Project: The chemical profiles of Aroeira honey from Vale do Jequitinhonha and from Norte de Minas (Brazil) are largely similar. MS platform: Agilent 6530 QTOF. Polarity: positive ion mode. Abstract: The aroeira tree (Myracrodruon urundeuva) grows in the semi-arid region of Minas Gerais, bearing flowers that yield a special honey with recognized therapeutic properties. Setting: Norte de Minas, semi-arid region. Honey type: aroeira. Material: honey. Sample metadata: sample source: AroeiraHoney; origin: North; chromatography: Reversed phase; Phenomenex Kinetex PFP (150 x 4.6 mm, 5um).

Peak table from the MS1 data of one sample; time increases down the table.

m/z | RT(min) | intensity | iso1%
105.935 | 1.18 | 2.3e3 | -
165.902 | 1.18 | 2.2e3 | -
393.298 | 1.18 | 1.9e3 | 27
441.802 | 1.18 | 1.6e3 | -
508.828 | 1.18 | 1.2e3 | -
132.904 | 1.18 | 1.1e3 | -
414.270 | 1.19 | 1.4e3 | -
167.917 | 1.19 | 1.0e3 | -
184.886 | 1.19 | 1.1e3 | -
331.321 | 1.20 | 1.5e3 | -
232.133 | 1.20 | 1.4e3 | -
392.288 | 1.21 | 2.0e3 | -
129.055 | 1.21 | 1.4e3 | -
382.149 | 1.22 | 1.2e3 | -
113.060 | 1.23 | 2.0e3 | -
167.034 | 1.24 | 2.2e3 | -
105.033 | 1.24 | 1.6e3 | -
161.060 | 1.25 | 3.2e3 | -
279.159 | 1.25 | 2.5e3 | -
371.316 | 1.25 | 1.7e3 | -
152.055 | 1.25 | 1.1e3 | -
265.024 | 1.25 | 9.9e2 | -
263.239 | 1.25 | 1.0e3 | -
127.039 | 1.29 | 2.7e3 | -
110.071 | 1.29 | 2.0e3 | -
558.432 | 1.30 | 1.1e3 | -
419.316 | 1.30 | 2.0e3 | 46
115.039 | 1.30 | 1.2e3 | -
250.087 | 1.31 | 1.8e3 | -
140.958 | 1.32 | 1.8e3 | -
110.976 | 1.32 | 1.2e3 | -
133.064 | 1.32 | 9.8e2 | -
263.235 | 1.33 | 1.1e3 | -
111.117 | 1.33 | 1.0e3 | -
127.073 | 1.34 | 1.4e3 | -
353.304 | 1.36 | 1.3e3 | -
244.942 | 1.37 | 2.0e3 | -
149.059 | 1.37 | 1.6e3 | -
141.003 | 1.41 | 1.3e3 | -
122.968 | 1.41 | 1.5e3 | -
122.097 | 1.43 | 3.7e3 | -
109.944 | 1.43 | 2.3e3 | -
111.044 | 1.43 | 1.8e3 | -
107.069 | 1.43 | 1.7e3 | -
315.157 | 1.43 | 1.6e3 | -
125.928 | 1.43 | 1.2e3 | -
121.029 | 1.44 | 4.3e3 | -
118.086 | 1.44 | 2.8e3 | -
393.297 | 1.44 | 1.6e3 | -
329.175 | 1.44 | 1.4e3 | -
297.240 | 1.45 | 1.4e3 | -
329.171 | 1.46 | 1.7e3 | 26
273.183 | 1.46 | 1.6e3 | -
135.080 | 1.46 | 1.2e3 | -
138.964 | 1.46 | 3.4e3 | -
353.301 | 1.47 | 1.2e3 | -
273.218 | 1.47 | 9.9e2 | -
263.238 | 1.48 | 1.0e3 | -
154.975 | 1.52 | 1.2e3 | -
122.095 | 1.53 | 2.5e3 | -
149.060 | 1.53 | 2.1e3 | -
158.003 | 1.53 | 1.1e3 | -
273.222 | 1.53 | 1.0e3 | -
175.921 | 1.54 | 9.9e2 | -
133.066 | 1.57 | 1.1e3 | -
329.169 | 1.58 | 1.2e3 | -
116.931 | 1.59 | 1.5e3 | -
124.896 | 1.59 | 1.0e3 | -
127.073 | 1.60 | 1.4e3 | -
203.053 | 1.61 | 3.3e3 | -
110.009 | 1.62 | 1.4e3 | -
152.980 | 1.63 | 1.5e3 | -
250.086 | 1.63 | 1.4e3 | -
166.959 | 1.66 | 1.7e3 | -
216.940 | 1.67 | 1.1e3 | -
234.146 | 1.68 | 1.0e3 | -
353.305 | 1.69 | 1.0e3 | -
104.051 | 1.69 | 1.0e3 | -
381.145 | 1.70 | 3.5e3 | -
263.235 | 1.70 | 1.1e3 | -
193.930 | 1.71 | 1.1e3 | -
117.935 | 1.74 | 1.0e3 | -
175.921 | 1.76 | 1.0e3 | -
419.321 | 1.77 | 1.3e3 | -
122.966 | 1.79 | 2.6e3 | -
104.009 | 1.79 | 1.5e3 | -
122.097 | 1.80 | 4.3e3 | -
279.161 | 1.80 | 3.0e3 | -
109.943 | 1.80 | 2.7e3 | -
140.956 | 1.80 | 2.1e3 | -
109.101 | 1.80 | 1.6e3 | -
124.040 | 1.80 | 1.2e3 | -
227.239 | 1.80 | 1.2e3 | -
329.173 | 1.81 | 1.7e3 | -
198.932 | 1.81 | 1.3e3 | -
135.081 | 1.81 | 9.9e2 | -
271.260 | 1.82 | 1.0e3 | -
315.158 | 1.83 | 1.6e3 | 35
179.070 | 1.84 | 1.6e3 | -
134.942 | 1.84 | 1.3e3 | -
